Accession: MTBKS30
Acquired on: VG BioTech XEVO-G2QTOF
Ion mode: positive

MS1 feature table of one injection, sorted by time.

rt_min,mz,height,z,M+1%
4.01,637.249,6.3e2,-,-
4.01,835.293,5.2e2,-,-
4.01,249.114,1.6e3,1,24
4.01,680.197,1.1e3,-,-
4.01,449.110,8.6e2,-,-
4.01,947.252,8.3e2,-,-
4.01,723.247,7.2e2,-,-
4.02,571.210,1.3e3,-,-
4.02,634.231,1.3e3,-,-
4.02,534.266,1.2e3,-,-
4.02,633.225,6.8e2,-,-
4.02,595.178,1.1e3,-,-
4.02,723.239,6.6e2,-,-
4.02,219.102,6.0e2,-,-
4.02,287.056,6.8e2,-,-
4.02,435.172,5.8e2,-,-
4.02,225.148,5.7e2,-,-
4.02,680.204,6.1e2,-,-
4.02,597.220,5.8e2,-,-
4.03,978.305,1.5e3,-,-
4.03,249.112,1.5e3,-,-
4.03,666.218,6.2e2,1,29
4.03,665.212,5.4e2,-,-
4.03,933.262,1.0e3,1,54
4.03,978.278,1.0e3,-,-
4.03,206.086,6.2e2,-,-
4.04,611.166,6.2e2,-,-
4.04,596.182,5.9e2,-,-
4.04,597.214,5.4e2,-,-
4.04,655.245,1.2e3,-,-
4.04,435.160,9.2e2,-,-
4.04,503.252,1.6e3,-,-
4.04,374.172,1.4e3,-,-
4.04,664.205,1.7e3,1,38
4.04,649.209,1.4e3,-,-
4.04,249.110,7.8e2,-,-
4.04,572.270,6.4e2,-,-
4.04,293.104,1.4e3,-,-
4.05,147.044,5.2e2,-,-
4.05,596.171,9.7e2,-,-
4.05,634.238,7.1e2,-,-
4.05,666.209,9.1e2,-,-
4.05,611.158,6.0e2,-,-
4.05,781.275,5.2e2,-,-
4.06,451.126,6.5e2,-,-
4.06,516.186,1.1e3,-,-
4.06,182.190,8.7e2,-,-
4.06,651.217,5.5e2,-,-
4.06,227.165,1.2e3,-,-
4.07,223.133,1.5e3,-,-
4.07,579.191,5.7e2,-,-
4.07,195.138,1.7e3,-,-
4.07,977.271,1.2e3,-,-
4.07,177.128,9.4e2,-,-
4.07,289.070,1.7e3,-,-
4.07,175.148,7.3e2,-,-
4.07,302.042,5.8e2,-,-
4.07,301.035,1.1e3,-,-
4.07,374.169,5.4e2,-,-
4.08,427.175,5.2e2,-,-
4.08,667.224,7.5e2,-,-
4.08,947.268,7.3e2,-,-
4.08,664.213,7.2e2,-,-
4.08,761.258,7.4e2,-,-
4.08,476.192,1.5e3,1,28
4.08,434.277,6.6e2,-,-
4.08,649.224,5.3e2,-,-
4.09,607.274,6.9e2,-,-
4.09,777.256,1.4e3,-,-
4.10,535.269,6.1e2,-,-
4.10,606.274,1.5e3,-,-
4.10,372.214,6.7e2,-,-
4.10,476.191,1.4e3,-,-
4.10,434.269,5.7e2,-,-
4.10,373.217,5.5e2,-,-
4.11,227.185,9.9e2,-,-
4.11,211.169,1.3e3,-,-
4.11,137.096,1.7e3,-,-
4.11,578.314,1.2e3,1,33
4.11,134.104,5.7e2,-,-
4.11,606.263,1.0e3,-,-
4.11,652.233,6.2e2,-,-
4.12,571.215,1.2e3,-,-
4.12,372.208,8.2e2,-,-
4.12,777.264,6.7e2,-,-
4.12,285.038,5.6e2,-,-
4.12,149.133,5.1e2,-,-
4.12,182.985,5.1e2,-,-
4.12,110.020,9.8e2,-,-
4.12,899.212,1.4e3,1,30
4.12,372.213,8.9e2,-,-
4.12,981.336,8.0e2,1,78
4.12,534.258,7.5e2,-,-
4.12,466.113,6.2e2,-,-
4.13,606.279,6.1e2,-,-
4.13,450.060,5.3e2,-,-
4.13,182.987,5.5e2,-,-
4.13,314.137,5.6e2,-,-
4.13,210.159,7.0e2,-,-
4.13,643.183,5.1e2,-,-
4.14,643.156,7.0e2,-,-
4.14,452.115,1.2e3,-,-
4.14,476.192,8.7e2,-,-
4.14,314.140,8.1e2,-,-
4.14,449.054,6.8e2,-,-
4.15,625.161,1.2e3,-,-
4.15,665.204,6.2e2,-,-
4.15,285.040,7.5e2,-,-
4.15,449.047,5.3e2,-,-
4.16,665.213,8.0e2,-,-
4.16,643.166,1.4e3,1,28
4.16,163.039,6.5e2,-,-
4.16,576.259,8.6e2,-,-
4.16,448.099,7.2e2,-,-
4.16,664.199,7.9e2,-,-
4.16,293.101,7.2e2,-,-
4.19,163.037,8.5e2,-,-
4.19,668.221,6.9e2,-,-
4.19,707.242,1.3e3,-,-
4.19,595.183,9.2e2,-,-
4.19,775.278,7.0e2,-,-
4.19,671.165,5.3e2,-,-
4.19,707.269,6.5e2,-,-
4.20,668.242,1.8e3,-,-
4.20,504.246,5.3e2,-,-
4.20,835.265,1.4e3,-,-
4.20,576.262,1.0e3,-,-
4.20,345.156,6.2e2,-,-
4.20,371.206,1.6e3,1,25
4.20,507.204,1.2e3,-,-
4.20,650.231,9.3e2,-,-
4.20,207.139,1.2e3,-,-
4.20,706.225,8.4e2,-,-
4.20,221.153,5.9e2,-,-
4.20,582.209,1.3e3,1,29
4.20,836.272,8.4e2,1,34
4.21,613.199,6.1e2,-,-
4.21,177.054,6.4e2,-,-
4.21,527.187,5.5e2,-,-
4.21,163.040,8.6e2,-,-
4.21,507.199,5.4e2,-,-
4.22,682.219,5.7e2,-,-
4.22,836.280,1.2e3,-,-
4.22,233.118,5.9e2,-,-
4.22,576.263,5.5e2,-,-
4.23,625.168,5.8e2,-,-
4.23,775.288,5.3e2,-,-
4.23,837.285,5.3e2,-,-
4.23,604.254,6.7e2,1,32
4.23,610.195,5.6e2,-,-
4.24,207.141,1.3e3,-,-
4.24,465.104,7.2e2,-,-
4.24,527.194,8.6e2,-,-
4.24,407.169,5.1e2,-,-
4.24,654.256,6.1e2,-,-
4.24,304.057,5.1e2,-,-
4.24,706.240,1.6e3,-,-
4.24,301.035,9.4e2,-,-
4.24,836.266,6.1e2,1,37
4.25,664.204,8.4e2,-,-
4.25,618.239,1.7e3,-,-
4.25,509.175,6.7e2,-,-
4.25,639.250,1.1e3,-,-
4.25,545.204,1.1e3,1,37
4.25,455.189,5.3e2,-,-
4.25,664.217,6.4e2,-,-
4.25,630.202,5.4e2,-,-
4.26,926.348,5.7e2,-,-
4.26,465.111,5.1e2,1,25
4.26,707.216,1.0e3,-,-
4.26,852.285,6.4e2,-,-
4.26,376.290,6.2e2,-,-
4.26,650.245,6.2e2,-,-
4.26,619.247,7.1e2,-,-
4.26,635.235,6.1e2,-,-
4.26,409.162,9.0e2,-,-
4.27,455.195,7.2e2,-,-
4.27,225.148,9.3e2,-,-
4.27,627.187,8.6e2,-,-
4.27,130.067,6.2e2,-,-
4.27,650.224,1.1e3,-,-
4.27,473.202,8.3e2,-,-
4.27,639.260,6.3e2,-,-
4.27,188.072,6.1e2,-,-
4.27,377.290,5.8e2,-,-
4.27,632.230,5.4e2,-,-
4.28,303.048,1.0e3,-,-
4.28,666.234,1.1e3,-,-
4.28,193.160,9.3e2,1,16
4.28,604.255,8.2e2,-,-
4.28,416.264,6.8e2,-,-
4.28,632.208,6.6e2,-,-
4.28,651.239,5.3e2,-,-
4.28,618.238,1.2e3,-,-
4.28,465.196,7.8e2,-,-
4.28,609.147,6.8e2,-,-
4.28,295.094,6.2e2,-,-
4.29,668.236,1.0e3,-,-
4.29,723.290,8.2e2,-,-
4.30,741.422,6.5e2,-,-
4.30,287.057,6.2e2,-,-
4.30,667.239,5.4e2,-,-
4.30,609.168,1.5e3,1,29
4.30,580.194,1.2e3,-,-
4.30,537.207,1.2e3,-,-
4.30,450.119,1.1e3,-,-
4.30,741.407,7.6e2,-,-
4.30,254.155,9.8e2,-,-
4.30,483.196,8.4e2,-,-
4.30,483.220,5.2e2,-,-
4.30,627.175,1.2e3,-,-
4.31,842.349,8.0e2,-,-
4.31,785.194,1.2e3,-,-
4.31,465.188,7.3e2,-,-
4.31,292.106,6.7e2,-,-
4.31,177.055,5.7e2,-,-
4.31,501.249,1.1e3,1,29
4.31,401.160,1.4e3,-,-
4.31,293.104,6.5e2,-,-
4.32,841.373,8.5e2,-,-
4.32,580.206,5.9e2,-,-
4.32,841.348,1.6e3,-,-
4.32,537.223,1.2e3,-,-
4.33,669.230,6.5e2,-,-
4.33,653.243,7.5e2,-,-
4.33,501.263,5.8e2,-,-
4.33,664.213,5.8e2,-,-
4.33,652.256,1.1e3,-,-
4.33,652.220,8.4e2,-,-
4.33,579.207,5.9e2,-,-
4.33,205.088,6.0e2,-,-
4.33,291.091,9.3e2,-,-
4.33,450.102,6.8e2,-,-
4.34,669.217,5.1e2,-,-
4.34,648.211,1.2e3,-,-
4.34,581.216,1.3e3,-,-
4.34,236.145,6.3e2,-,-
4.34,372.204,5.4e2,-,-
4.34,566.147,5.2e2,-,-
4.34,563.195,1.2e3,1,28
4.34,1356.463,6.2e2,1,58
4.34,620.254,5.1e2,-,-
4.35,578.407,8.6e2,1,51
4.35,207.139,6.7e2,-,-
4.35,648.231,5.3e2,-,-
4.35,401.165,7.3e2,-,-
4.35,620.235,6.4e2,-,-
4.35,653.241,5.3e2,-,-
4.35,512.210,1.1e3,1,42
4.35,512.189,1.1e3,-,-
4.35,622.225,5.9e2,-,-
4.36,409.165,1.5e3,1,24
4.36,662.220,6.5e2,-,-
4.36,450.113,1.1e3,-,-
4.36,376.284,1.8e3,1,40
4.36,485.202,6.9e2,-,-
4.36,135.083,5.2e2,-,-
4.36,668.234,1.1e3,-,-
4.37,582.218,8.0e2,-,-
4.37,173.132,7.0e2,-,-
4.37,610.171,9.1e2,-,-
4.37,409.160,1.4e3,-,-
4.37,652.226,1.1e3,-,-
4.37,705.218,8.1e2,-,-
4.38,416.263,1.4e3,-,-
4.38,149.133,1.1e3,-,-
4.38,134.105,1.0e3,-,-
4.38,163.039,7.0e2,-,-
4.38,512.207,9.2e2,-,-
4.38,775.288,1.4e3,-,-
4.38,581.221,1.3e3,-,-
4.38,775.273,8.8e2,-,-
4.38,788.195,5.8e2,-,-
4.38,372.205,5.8e2,-,-
4.38,303.053,5.5e2,-,-
4.39,595.179,8.9e2,-,-
4.39,450.111,9.2e2,-,-
4.39,706.222,7.2e2,-,-
4.39,705.215,6.6e2,-,-
4.40,636.258,1.7e3,-,-
4.40,775.279,1.4e3,-,-
4.40,581.191,1.3e3,-,-
4.40,582.209,6.5e2,-,-
4.40,596.177,6.3e2,-,-
4.40,484.203,7.0e2,1,24
4.40,578.273,5.6e2,-,-
4.40,853.298,5.4e2,-,-
4.40,836.290,9.0e2,-,-
4.40,580.193,7.6e2,-,-
4.40,776.275,7.6e2,-,-
4.40,376.281,7.1e2,-,-
4.40,664.211,6.8e2,-,-
4.41,448.214,9.0e2,-,-
4.41,707.248,7.0e2,-,-
4.41,479.116,1.4e3,-,-
4.41,579.191,1.4e3,-,-
4.41,469.148,7.7e2,-,-
4.41,596.161,6.3e2,-,-
4.41,560.263,5.2e2,-,-
4.41,835.265,1.3e3,-,-
4.41,1019.426,1.0e3,-,-
4.41,666.223,8.8e2,-,-
4.41,606.271,7.7e2,-,-
4.42,662.228,1.4e3,-,-
4.42,579.198,1.2e3,1,36
4.42,499.198,1.0e3,-,-
4.42,479.122,1.4e3,-,-
4.42,527.194,5.6e2,-,-
4.42,678.262,5.3e2,-,-
4.42,834.243,1.4e3,-,-
4.42,662.212,1.1e3,-,-
4.42,1078.396,5.6e2,1,74
4.42,499.193,1.5e3,-,-
4.42,578.282,6.2e2,-,-
4.43,652.215,8.0e2,-,-
4.43,479.105,7.0e2,-,-
4.43,133.099,6.7e2,-,-
4.43,691.222,6.7e2,-,-
4.43,605.252,9.3e2,1,62
4.43,835.293,8.0e2,-,-
4.43,1021.384,7.0e2,-,-
4.43,293.632,5.1e2,-,-
4.43,690.220,1.8e3,-,-
4.43,151.112,1.0e3,-,-
4.43,636.231,6.1e2,-,-
4.43,1499.459,7.5e2,-,-
4.43,1354.440,5.4e2,-,-
4.44,416.264,1.3e3,1,29
4.44,609.161,8.9e2,-,-
4.44,410.163,8.8e2,-,-
4.44,1499.488,8.5e2,-,-
4.44,163.149,8.2e2,-,-
4.44,1295.423,6.4e2,1,77
4.44,393.195,6.0e2,-,-
4.44,690.231,1.5e3,1,35
4.44,1354.460,8.1e2,1,51
4.44,652.206,6.6e2,-,-
4.44,836.281,9.0e2,-,-
4.44,662.241,8.6e2,-,-
4.44,636.250,1.0e3,1,36
4.44,1021.418,1.1e3,-,-
4.44,1295.449,5.4e2,1,68
4.45,606.265,7.6e2,-,-
4.45,652.230,1.2e3,-,-
4.45,605.274,9.8e2,-,-
4.45,527.200,5.2e2,-,-
4.45,835.257,1.1e3,-,-
4.45,835.289,8.9e2,-,-
4.45,500.195,6.2e2,-,-
4.45,678.252,5.5e2,-,-
4.45,393.190,5.3e2,-,-
4.45,839.319,5.4e2,-,-
4.46,690.205,8.4e2,-,-
4.46,317.075,6.0e2,-,-
4.46,210.160,1.4e3,-,-
4.46,411.168,5.7e2,-,-
4.46,499.201,1.7e3,1,30
4.46,652.240,1.3e3,-,-
4.46,652.219,7.5e2,-,-
4.46,1020.404,6.9e2,1,27
4.46,565.219,6.2e2,-,-
4.46,678.224,1.1e3,-,-
4.46,836.297,6.2e2,-,-
4.47,679.258,6.8e2,-,-
4.47,586.253,1.2e3,-,-
4.47,163.041,6.8e2,-,-
4.47,435.119,1.6e3,-,-
4.47,499.193,8.0e2,-,-
4.47,586.234,7.8e2,-,-
4.47,680.244,6.0e2,-,-
4.47,294.635,5.4e2,-,-
4.48,527.203,1.0e3,-,-
4.48,822.331,7.7e2,1,56
4.48,219.121,1.4e3,-,-
4.48,823.312,6.9e2,-,-
4.48,565.210,5.6e2,-,-
4.48,607.280,5.3e2,-,-
4.48,706.231,1.2e3,-,-
4.48,636.238,1.1e3,-,-
4.48,679.231,8.1e2,1,56
4.48,293.632,6.1e2,-,-
4.49,822.310,1.0e3,-,-
4.49,606.269,1.3e3,-,-
4.49,677.239,8.9e2,-,-
4.49,835.306,6.7e2,1,73
4.49,371.213,5.9e2,-,-
4.49,626.183,5.7e2,-,-
4.49,836.283,1.2e3,-,-
4.49,631.226,1.2e3,-,-
4.49,643.159,9.1e2,-,-
4.49,822.323,6.9e2,-,-
4.49,620.247,5.9e2,1,30
4.49,273.081,5.8e2,-,-
4.50,619.255,5.2e2,-,-
4.50,706.196,6.2e2,-,-
4.50,638.242,5.9e2,-,-
4.50,272.062,9.1e2,-,-
4.50,836.270,9.1e2,1,51
4.50,633.205,9.9e2,-,-
4.50,607.140,9.5e2,-,-
